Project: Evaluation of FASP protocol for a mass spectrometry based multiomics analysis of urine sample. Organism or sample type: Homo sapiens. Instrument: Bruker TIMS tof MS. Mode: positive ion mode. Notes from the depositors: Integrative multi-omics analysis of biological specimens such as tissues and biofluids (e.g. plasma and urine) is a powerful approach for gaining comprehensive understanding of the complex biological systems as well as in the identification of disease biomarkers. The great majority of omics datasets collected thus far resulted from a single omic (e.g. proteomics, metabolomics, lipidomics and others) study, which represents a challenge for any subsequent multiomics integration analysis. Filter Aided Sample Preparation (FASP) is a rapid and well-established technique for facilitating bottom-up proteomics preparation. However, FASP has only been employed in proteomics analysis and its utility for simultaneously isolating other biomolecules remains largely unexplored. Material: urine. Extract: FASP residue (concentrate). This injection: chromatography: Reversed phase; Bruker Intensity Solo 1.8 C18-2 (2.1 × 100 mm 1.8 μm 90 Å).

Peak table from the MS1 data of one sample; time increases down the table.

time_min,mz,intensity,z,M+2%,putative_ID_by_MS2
12.59,291.1187,1.2e4,1,5,
13.12,354.0984,1.9e4,-,-,C16H20NO6S+
14.48,354.0985,1.3e4,-,-,C16H20NO6S+
15.29,299.1599,3.3e4,-,-,
15.45,704.5740,1.6e4,1,-,
15.49,703.5707,3.6e4,-,-,
15.97,301.1394,1.7e4,1,5,
16.37,813.6796,2.0e4,-,-,SM 42:2;O2; C47H93N2O6P [M+H]+
16.62,729.5864,1.3e4,-,-,SM 36:2;O2; C41H81N2O6P [M+H]+
16.96,758.5652,7.4e4,-,-,PC 34:2; C42H80NO8P [M+H]+
16.97,786.5958,1.6e4,-,-,PC 36:2; C44H84NO8P [M+H]+
17.00,184.0724,7.1e4,-,-,
17.00,725.5528,1.4e4,-,-,
17.06,759.5687,3.5e4,-,-,
17.40,780.5472,4.5e4,-,-,C42H80NNaO8P+
17.47,808.5779,1.2e4,-,-,C44H84NNaO8P+
17.53,760.5785,2.5e4,1,-,
17.60,487.3582,1.3e4,1,7,
17.60,806.5626,1.3e4,-,-,
17.62,443.3322,1.8e4,1,-,
17.62,784.5790,1.3e4,-,-,
17.64,781.5509,2.1e4,-,-,
17.66,399.3061,1.9e4,1,5,
17.67,355.2801,1.5e4,-,-,
17.81,782.5635,3.8e4,-,-,
17.85,783.5676,1.8e4,-,-,
17.90,256.2623,5.8e4,1,-,C16H34NO+
17.98,804.5472,2.1e4,-,-,C44H80NNaO8P+
18.13,282.2779,1.5e5,1,-,
18.13,304.2596,2.5e4,1,-,C18H35NNaO+
18.13,265.2515,1.3e4,1,-,
18.18,559.1288,1.2e4,1,34,
18.36,457.3477,1.2e4,1,-,
18.37,413.3219,1.3e4,1,-,
18.66,406.2511,1.3e4,1,7,
18.74,523.3221,1.4e4,1,7,
18.80,406.3274,2.5e4,1,5,C23H45NNaO3+
19.21,284.2936,1.7e4,-,-,C18H38NO+
19.95,413.2642,5.5e4,1,-,
20.01,707.1652,1.7e4,1,51,
20.04,393.2955,1.3e4,1,5,
20.07,464.3872,4.8e4,1,-,
20.08,685.4322,1.3e4,1,13,
20.22,442.4054,3.2e4,-,-,
20.44,369.3498,2.5e4,1,6,C27H45+
20.45,782.5648,1.6e4,-,-,
20.69,703.5596,2.8e4,-,-,
20.71,704.5632,1.3e4,-,-,
20.78,338.3400,5.2e4,1,3,C22H44NO+
20.89,464.3867,6.1e4,1,10,
20.89,375.2485,1.8e4,-,-,
21.07,685.5492,1.6e4,1,-,
21.09,226.9502,1.2e5,1,-,
21.09,430.9113,5.8e4,-,-,
21.09,362.9243,5.7e4,-,-,
21.09,566.8854,3.4e4,-,-,
21.09,634.8721,2.7e4,-,-,
21.09,242.9240,2.6e4,-,-,
21.09,498.8986,2.3e4,-,-,
21.09,158.9633,1.9e4,-,-,
21.10,804.5466,2.4e4,1,-,
21.10,90.9761,2.0e4,-,-,
21.10,780.5464,1.9e4,1,-,
21.12,782.5640,3.2e4,1,24,C42H82NNaO8P+
21.12,758.5649,2.2e4,1,-,PC 34:2; C42H80NO8P [M+H]+
21.12,760.5794,1.3e4,1,11,
21.13,703.5706,1.3e4,1,18,
